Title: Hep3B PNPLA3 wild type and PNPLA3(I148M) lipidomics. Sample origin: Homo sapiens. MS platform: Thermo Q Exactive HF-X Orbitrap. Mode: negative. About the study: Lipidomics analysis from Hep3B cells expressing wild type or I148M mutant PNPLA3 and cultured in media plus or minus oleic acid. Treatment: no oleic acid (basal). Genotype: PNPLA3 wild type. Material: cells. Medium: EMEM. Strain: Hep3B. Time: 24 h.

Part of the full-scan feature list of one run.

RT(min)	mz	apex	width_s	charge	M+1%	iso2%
12.75	827.6290	1.8e5	5	-	-	-
12.77	831.0454	2.1e5	10	-	-	-
12.77	772.5781	1.7e5	11	-	-	-
12.77	425.4002	1.6e5	44	-	-	-
12.77	966.5678	1.4e5	9	-	-	-
12.77	852.5729	1.2e5	4	-	-	-
12.78	803.5663	3.1e5	11	-	-	-
12.78	816.5752	2.4e5	17	-	-	-
12.80	940.5509	2.2e5	28	-	-	-
12.80	1451.0873	1.9e5	10	-	-	-
12.80	803.6197	1.7e5	9	-	-	-
12.81	888.5766	3.4e5	13	-	-	-
12.81	716.8906	2.0e5	7	-	-	-
12.83	820.5751	2.6e5	6	-	-	-
12.83	716.1774	2.5e5	6	-	-	-
12.83	1570.1037	1.5e5	13	1	102	-
12.84	755.5442	3.4e5	17	1	31	-
12.84	1505.1264	2.9e5	11	-	-	-
12.84	846.4807	2.2e5	11	-	-	-
12.84	722.1485	1.7e5	7	-	-	-
12.84	710.9678	1.7e5	7	-	-	-
12.84	325.1842	1.0e5	14	-	-	-
12.86	748.4717	2.0e5	10	-	-	-
12.86	736.6789	1.7e5	10	-	-	-
12.87	872.4987	3.4e5	10	1	57	-
12.87	860.5918	1.8e5	4	-	-	-
12.89	1614.1668	2.9e5	10	1	88	-
12.90	742.9106	2.9e5	3	1	45	-
12.90	1640.1840	2.2e5	7	1	117	-
12.90	800.5454	1.4e5	9	-	-	-
12.90	795.5584	1.3e5	4	-	-	-
12.90	743.1871	9.3e4	3	-	-	-
12.90	716.1868	8.3e4	4	-	-	-
12.93	742.6019	3.1e5	10	-	-	-
12.93	878.5140	2.3e5	4	-	-	-
12.93	1395.8362	1.8e5	7	-	-	-
12.93	1075.8838	1.6e5	3	-	-	-
12.93	875.5692	1.2e5	8	-	-	-
12.93	907.6270	1.2e5	8	-	-	-
12.93	866.5835	1.2e5	5	-	-	-
12.94	214.4835	3.2e5	5	-	-	-
12.96	481.3325	2.0e5	6	-	-	-
12.97	762.5299	2.4e5	10	-	-	-
12.97	794.6306	1.3e5	9	-	-	-
12.97	242.9436	1.2e5	13	-	-	-
12.97	1173.2921	1.0e5	6	-	-	-
12.99	1602.1504	1.9e5	6	-	-	-
12.99	727.6483	1.5e5	14	-	-	-
13.01	760.3542	2.8e5	9	-	-	-
13.01	767.1297	1.8e5	8	-	-	-
13.03	1500.0996	1.4e5	7	-	-	-
13.03	483.4422	9.8e4	32	-	-	-
13.04	772.8010	2.6e5	13	-	-	-
13.04	303.2330	2.5e5	6	-	-	-
13.04	1603.1522	1.5e5	11	-	-	-
13.04	701.5844	1.5e5	25	-	-	-
13.04	1515.1205	1.3e5	7	-	-	-
13.06	789.5067	1.9e5	5	-	-	-
13.06	852.5759	1.9e5	17	-	-	-
13.06	664.5156	1.5e5	6	-	-	-
13.07	473.2827	2.1e5	29	-	-	-
13.07	302.8285	1.5e5	9	-	-	-
13.07	751.5384	1.1e5	5	-	-	-
13.09	710.6505	1.5e5	7	-	-	-
13.10	1582.0944	1.6e5	6	-	-	-
13.10	964.4865	1.2e5	5	-	-	-
13.15	940.5513	1.2e5	29	-	-	-
13.15	760.5149	9.8e4	28	-	-	-
13.15	839.6060	6.1e4	14	-	-	-
13.16	1327.8126	1.8e5	7	1	71	-
13.16	1140.7261	1.0e5	7	-	-	-
13.16	1565.1562	6.5e4	9	-	-	-
13.16	762.5301	5.9e4	7	-	-	-
13.17	816.5711	1.5e5	29	-	-	-
13.17	801.6124	1.4e5	9	-	-	-
13.17	775.5974	8.6e4	17	-	-	-
13.17	650.5172	8.4e4	9	-	-	-
13.17	797.9658	4.9e4	4	-	-	-
13.17	827.6292	4.8e4	5	-	-	-
13.17	1540.1347	4.1e4	3	-	-	-
13.19	777.6126	1.6e5	10	-	-	-
13.19	923.5836	1.3e5	11	-	-	-
13.19	874.5714	9.2e4	18	-	-	-
13.19	934.5348	9.1e4	11	-	-	-
13.20	704.5237	2.2e5	10	1	39	-
13.20	859.6203	1.4e5	10	-	-	-
13.20	830.6650	1.2e5	15	-	-	-
13.20	1616.1840	1.2e5	10	1	78	-
13.20	823.6603	6.1e4	14	-	-	-
13.20	837.6122	5.5e4	22	-	-	-
13.20	207.6483	5.4e4	18	-	-	-
13.20	847.5854	5.3e4	13	-	-	-
13.22	830.5001	1.5e5	15	1	49	-
13.22	236.1053	7.7e4	22	-	-	-
13.22	215.1287	3.6e4	23	-	-	-
13.23	966.5664	1.8e5	25	-	-	-
13.23	829.5813	1.2e5	30	-	-	-
13.23	1590.1669	1.0e5	14	1	90	70
13.23	820.5647	7.6e4	15	-	-	-
13.23	1533.0893	7.1e4	7	-	-	-
